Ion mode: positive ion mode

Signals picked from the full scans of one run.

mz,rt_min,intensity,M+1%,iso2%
159.973,18.10,5.5e1,-,-
143.960,18.10,4.4e1,-,-
174.461,18.10,1.9e1,-,-
381.841,18.10,9.4e0,-,-
139.969,18.11,7.5e1,-,-
304.893,18.11,2.7e1,-,-
165.454,18.12,6.3e1,-,-
310.851,18.12,5.5e1,-,-
100.510,18.12,3.1e1,-,-
303.883,18.12,3.0e1,-,-
540.720,18.15,9.1e0,-,-
139.971,18.16,6.6e1,-,-
140.960,18.16,2.0e1,-,-
130.009,18.16,9.3e0,-,-
475.774,18.16,8.1e0,-,-
187.969,18.17,1.5e1,-,-
210.932,18.18,4.6e1,-,-
484.776,18.18,1.9e1,-,-
109.019,18.18,1.0e1,-,-
656.664,18.18,8.1e0,-,-
477.807,18.18,8.1e0,-,-
184.964,18.19,2.4e1,-,-
416.800,18.19,9.1e0,-,-
143.966,18.20,4.2e1,-,-
147.971,18.21,3.5e1,-,-
166.443,18.21,9.1e0,-,-
160.957,18.21,7.1e0,-,-
338.845,18.22,6.6e1,-,-
187.959,18.23,1.2e1,-,-
249.893,18.24,1.2e1,-,-
185.957,18.25,3.0e1,-,-
147.968,18.26,1.8e1,-,-
102.018,18.26,7.8e0,-,-
304.889,18.27,2.6e1,-,-
261.887,18.27,9.9e0,-,-
289.887,18.27,8.1e0,-,-
338.852,18.28,5.8e1,-,-
420.813,18.28,6.1e0,-,-
146.970,18.29,7.1e0,-,-
145.932,18.30,2.4e1,-,-
193.924,18.31,8.7e1,-,-
208.956,18.32,5.1e0,-,-
354.871,18.32,4.1e0,-,-
143.965,18.32,4.7e1,-,-
387.847,18.33,9.1e0,-,-
112.960,18.34,9.5e0,-,-
101.051,18.34,9.1e0,-,-
322.360,18.34,6.1e0,-,-
336.879,18.35,1.4e1,-,-
105.970,18.35,6.1e0,-,-
386.834,18.36,8.1e0,-,-
281.889,18.37,6.1e0,-,-
153.959,18.38,1.5e1,-,-
338.844,18.39,5.8e1,-,-
165.451,18.39,2.2e1,-,-
111.977,18.39,1.6e1,-,-
379.859,18.39,6.1e0,-,-
165.445,18.40,2.5e1,-,-
111.022,18.42,4.2e1,-,-
338.852,18.43,4.7e1,-,-
112.968,18.43,9.6e0,-,-
135.963,18.43,6.6e0,-,-
455.844,18.43,3.6e0,-,-
154.957,18.45,1.4e1,-,-
237.959,18.45,9.1e0,-,-
159.969,18.46,3.4e1,-,-
133.931,18.46,3.0e0,-,-
139.964,18.47,4.4e1,-,-
186.964,18.50,7.1e1,-,-
101.044,18.50,1.4e1,-,-
182.984,18.51,7.2e1,-,-
148.959,18.52,5.1e0,-,-
119.056,18.54,6.1e0,-,-
155.961,18.54,5.1e0,-,-
386.827,18.54,7.1e0,-,-
125.962,18.54,6.1e0,-,-
130.011,18.56,1.0e1,-,-
102.011,18.56,7.1e0,-,-
210.933,18.59,2.3e1,-,-
142.967,18.61,5.5e1,-,-
117.938,18.61,3.2e1,-,-
258.887,18.63,2.5e1,-,-
118.942,18.64,4.9e1,-,-
154.965,18.64,2.2e1,-,-
143.963,18.66,5.3e1,-,-
147.937,18.66,5.1e0,-,-
176.969,18.67,7.1e0,-,-
112.963,18.68,8.6e0,-,-
193.926,18.70,3.6e1,-,-
118.943,18.70,5.1e1,-,-
155.018,18.70,5.1e0,-,-
145.924,18.72,2.0e1,-,-
140.960,18.73,9.8e0,-,-
147.051,18.73,5.1e0,-,-
186.962,18.75,6.7e1,-,-
143.965,18.75,4.9e1,-,-
142.957,18.75,2.8e1,-,-
145.956,18.75,2.6e1,-,-
130.020,18.75,8.5e0,-,-
111.030,18.76,2.5e1,-,-
195.910,18.78,1.1e1,-,-
414.807,18.78,5.1e0,-,-
102.014,18.78,5.1e0,-,-
106.994,18.79,6.1e0,-,-
133.948,18.79,4.1e0,-,-
170.905,18.80,4.1e0,-,-
142.965,18.81,4.1e1,-,-
115.114,18.81,3.0e0,-,-
579.643,18.81,2.0e0,-,-
147.939,18.81,6.1e0,-,-
234.944,18.82,1.6e1,-,-
137.972,18.83,4.1e0,-,-
115.966,18.84,2.0e0,-,-
111.025,18.85,1.6e1,-,-
111.991,18.85,2.0e0,-,-
130.007,18.87,7.1e0,-,-
102.100,18.87,5.1e0,-,-
147.037,18.89,4.1e0,-,-
415.713,18.89,3.0e0,-,-
151.073,18.89,2.0e0,-,-
523.812,18.90,3.0e0,-,-
267.076,18.90,2.9e0,-,-
130.972,18.91,6.4e1,-,-
118.947,18.92,6.9e1,-,-
210.929,18.92,1.9e1,-,-
153.957,18.92,8.1e0,-,-
116.948,18.94,7.1e0,-,-
221.031,18.94,3.0e0,-,-
113.965,18.95,5.0e1,-,-
111.979,18.95,3.0e0,-,-
149.962,18.96,9.1e0,-,-
191.959,18.96,6.1e0,-,-
888.487,18.96,2.0e0,-,-
117.935,18.97,2.7e1,-,-
112.959,18.97,6.1e0,-,-
128.034,18.97,4.1e0,-,-
449.812,18.97,3.0e0,-,-
110.979,18.97,2.0e0,-,-
182.976,18.98,3.4e1,-,-
297.885,18.98,3.0e0,-,-
382.825,18.98,2.8e0,-,-
143.962,18.99,5.5e1,-,-
137.970,19.00,4.1e0,-,-
187.974,19.01,8.2e0,-,-
102.031,19.02,3.0e0,-,-
118.941,19.03,5.1e1,-,-
139.033,19.03,2.2e1,-,-
201.011,19.03,5.1e0,-,-
111.972,19.06,4.1e0,-,-
139.021,19.07,1.8e1,-,-
184.972,19.07,1.1e1,-,-
276.887,19.07,6.2e0,-,-
111.031,19.08,2.0e1,-,-
126.984,19.08,4.1e0,-,-
353.860,19.08,3.6e0,-,-
128.033,19.09,5.1e0,-,-
545.737,19.09,3.0e0,-,-
149.946,19.10,9.1e0,-,-
153.966,19.11,5.1e0,-,-
130.970,19.12,5.4e1,-,-
119.943,19.12,5.1e0,-,-
474.798,19.13,2.0e0,-,-
298.849,19.14,4.1e0,-,-
182.969,19.14,2.6e1,-,-
118.946,19.15,6.1e1,-,-
107.953,19.15,2.3e1,-,-
414.719,19.15,1.0e1,-,-
189.970,19.16,3.0e0,-,-
186.960,19.17,4.5e1,-,-
117.936,19.17,2.6e1,-,-
145.951,19.18,3.0e1,-,-
108.960,19.18,2.0e0,-,-
113.967,19.19,2.8e1,-,-
258.911,19.19,1.1e1,-,-
195.905,19.20,7.1e0,-,-
102.013,19.20,5.1e0,-,-
111.032,19.23,2.2e1,-,-
139.024,19.24,2.2e1,-,-
114.078,19.24,2.0e0,-,-
147.047,19.25,7.8e0,-,-
124.949,19.25,3.0e0,-,-
117.930,19.25,3.0e1,-,-
404.759,19.25,2.0e0,-,-
156.978,19.26,1.3e1,-,-
149.978,19.26,1.1e1,-,-
149.950,19.28,2.1e1,-,-
147.068,19.29,5.1e0,-,-
135.951,19.31,5.2e1,-,-
125.991,19.31,5.1e0,-,-
186.957,19.31,4.6e1,-,-
130.966,19.32,5.3e1,-,-
156.965,19.33,1.3e1,-,-
170.897,19.33,5.1e0,-,-
258.887,19.34,1.4e1,-,-
116.948,19.34,8.1e0,-,-
229.089,19.35,3.0e0,-,-
124.964,19.35,3.0e0,-,-
111.034,19.36,2.1e1,-,-
133.941,19.36,8.1e0,-,-
102.007,19.36,7.1e0,-,-
